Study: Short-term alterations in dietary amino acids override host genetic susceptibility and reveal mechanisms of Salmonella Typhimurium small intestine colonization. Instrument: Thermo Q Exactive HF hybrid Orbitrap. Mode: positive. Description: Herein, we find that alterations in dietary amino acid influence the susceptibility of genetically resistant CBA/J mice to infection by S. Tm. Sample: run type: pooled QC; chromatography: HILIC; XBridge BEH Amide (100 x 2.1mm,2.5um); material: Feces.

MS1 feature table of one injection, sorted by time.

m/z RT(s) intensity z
74.0964 2 3.4e6 -
74.0964 3 3.4e6 -
74.0964 4 3.3e6 -
92.0372 4 6.3e5 -
74.0964 5 3.5e6 -
107.9668 6 4.1e5 -
102.1278 7 4.4e5 -
74.0964 7 3.5e6 -
107.9668 8 4.0e5 -
74.0964 8 3.4e6 -
74.0964 11 3.3e6 -
107.9668 12 4.2e5 -
74.0963 13 3.1e6 -
74.0964 13 3.2e6 -
74.0964 13 3.4e6 -
74.0964 14 3.3e6 -
107.9668 14 4.1e5 -
74.0964 14 3.4e6 -
102.1278 14 4.5e5 -
74.0964 16 3.4e6 -
74.0964 17 3.3e6 -
74.0964 19 3.3e6 -
74.0964 19 3.2e6 -
74.0964 21 3.4e6 -
107.9668 22 4.1e5 -
74.0964 22 3.4e6 -
74.0963 24 3.4e6 -
102.1278 24 4.4e5 -
92.0372 25 6.8e5 -
144.9822 25 4.3e5 -
74.0964 25 3.3e6 -
74.0963 26 3.3e6 -
74.0963 27 3.3e6 -
107.9668 29 4.2e5 -
74.0964 29 3.4e6 -
102.1278 29 4.4e5 -
144.9822 30 4.2e5 -
74.0964 30 3.3e6 -
107.9668 31 4.2e5 -
74.0964 31 3.4e6 -
107.9668 33 4.2e5 -
92.0372 33 6.4e5 -
144.9822 34 4.1e5 -
74.0963 35 3.4e6 -
74.0964 37 3.4e6 -
74.0963 39 3.3e6 -
107.9667 40 4.2e5 -
74.0964 40 3.2e6 -
107.9668 41 4.1e5 -
102.1278 41 4.3e5 -
74.0964 42 3.4e6 -
107.9668 43 4.1e5 -
92.0372 43 6.7e5 -
107.9668 44 4.1e5 -
74.0964 45 3.3e6 -
144.9822 45 4.4e5 -
74.0964 45 3.4e6 -
74.0964 47 3.4e6 -
74.0964 49 3.3e6 -
102.1278 50 4.6e5 -
92.0372 51 6.6e5 -
107.9668 51 4.2e5 -
74.0964 51 3.3e6 -
144.9822 54 4.3e5 -
74.0964 55 3.3e6 -
74.0964 56 3.4e6 -
107.9668 56 4.2e5 -
74.0964 56 3.3e6 -
107.9668 56 4.3e5 -
102.1278 57 4.4e5 -
74.0964 58 3.3e6 -
74.0964 59 3.3e6 -
107.9668 59 4.2e5 -
74.0964 60 3.3e6 -
74.0964 61 3.2e6 -
107.9668 61 4.2e5 -
74.0964 63 3.3e6 -
74.0964 64 3.4e6 -
107.9668 67 4.4e5 -
74.0964 69 3.3e6 -
102.1278 69 4.5e5 -
107.9668 69 4.1e5 -
74.0964 69 3.4e6 -
74.0964 71 3.2e6 -
74.0964 72 3.4e6 -
604.3841 73 4.7e5 1
480.2801 74 7.4e5 1
406.2433 74 9.7e5 1
389.1115 74 4.9e5 -
464.2852 74 4.9e5 -
463.1303 75 5.8e5 1
480.1569 75 5.5e5 1
526.2857 75 1.3e6 1
403.2325 75 1.2e6 1
399.2503 75 5.3e5 -
654.3317 75 4.5e5 1
371.1010 75 4.2e5 -
149.0598 75 4.2e5 -
269.0807 75 8.3e5 -
390.2483 75 5.3e5 -
302.1960 75 5.1e5 -
346.2222 75 8.5e5 -
552.3012 75 4.0e5 -
436.2539 76 2.7e6 1
420.2588 76 1.1e6 1
554.1757 76 8.7e5 1
476.2852 76 6.3e5 1
420.2225 76 5.9e5 -
462.2694 76 5.1e5 -
550.3219 76 4.7e5 1
271.0600 76 2.9e6 1
510.2908 76 1.2e6 1
492.2801 76 9.0e5 -
418.2432 76 9.0e5 -
494.2957 76 8.3e5 1
508.2752 76 8.2e5 -
288.1804 76 7.8e5 -
478.2644 76 6.1e5 -
548.3064 76 4.4e5 1
600.3224 76 4.2e5 1
304.1753 76 1.2e6 1
434.2382 76 9.9e5 -
404.2277 76 6.1e5 -
406.2068 76 5.0e5 -
564.3012 76 4.6e5 -
568.3326 76 4.5e5 -
364.1963 76 1.2e6 1
566.3169 76 5.9e5 1
248.1492 76 5.3e5 -
438.2332 76 4.6e5 -
335.1891 77 1.3e6 -
295.2267 77 1.2e6 -
448.2538 77 1.1e6 -
350.2171 77 7.2e5 -
360.2014 77 6.7e5 -
330.2636 77 5.8e5 -
584.3275 77 4.9e5 -
502.3735 77 4.7e5 -
494.2594 77 4.1e5 -
135.1168 77 3.9e5 -
306.3001 77 3.5e6 1
322.1858 77 3.2e6 1
289.2736 77 3.2e6 1
113.0595 77 1.1e6 -
390.2119 77 8.2e5 -
394.3525 77 4.3e5 -
538.2857 77 4.2e5 -
97.0650 77 2.0e6 -
367.2841 77 8.6e5 1
470.2594 77 6.4e5 -
311.1851 77 5.3e5 -
336.3105 77 4.2e5 -
387.1799 77 2.0e6 1
332.2793 77 1.9e6 -
466.2645 77 1.8e6 1
482.2594 77 1.6e6 1
337.2345 77 1.3e6 1
396.2226 77 1.3e6 1
99.0442 77 1.2e6 -
360.3105 77 1.2e6 1
464.2489 77 9.3e5 -
522.2908 77 8.1e5 1
410.2381 77 7.7e5 -
374.2171 77 6.3e5 -
506.2959 77 5.5e5 -
157.0860 77 4.9e5 -
438.3786 77 4.8e5 -
394.2070 77 4.7e5 -
181.1223 77 4.4e5 -
81.0703 77 3.9e5 -
404.2066 78 3.3e6 1
318.1910 78 3.3e6 -
380.2276 78 2.4e6 1
306.1909 78 1.6e6 1
111.0803 78 1.4e6 -
454.2643 78 1.3e6 -
95.0857 78 1.3e6 -
350.3262 78 1.2e6 1
261.2212 78 8.3e5 1
376.1963 78 8.0e5 -
432.2379 78 7.9e5 1
359.2901 78 7.8e5 -
540.3013 78 6.7e5 1
450.2331 78 6.5e5 -
153.0910 78 5.9e5 -
432.2590 78 5.9e5 -
158.1540 78 5.9e5 -
195.1380 78 5.8e5 -
546.3999 78 5.4e5 -
393.2311 78 5.3e5 -
91.0545 78 5.1e5 -
277.2161 78 5.0e5 -
556.2962 78 4.8e5 -
271.1538 78 4.7e5 -
293.2109 78 4.7e5 -
272.1855 78 4.5e5 -
283.1539 78 4.5e5 -
313.2371 78 4.5e5 -
316.1753 78 4.4e5 -
354.3363 78 4.2e5 -
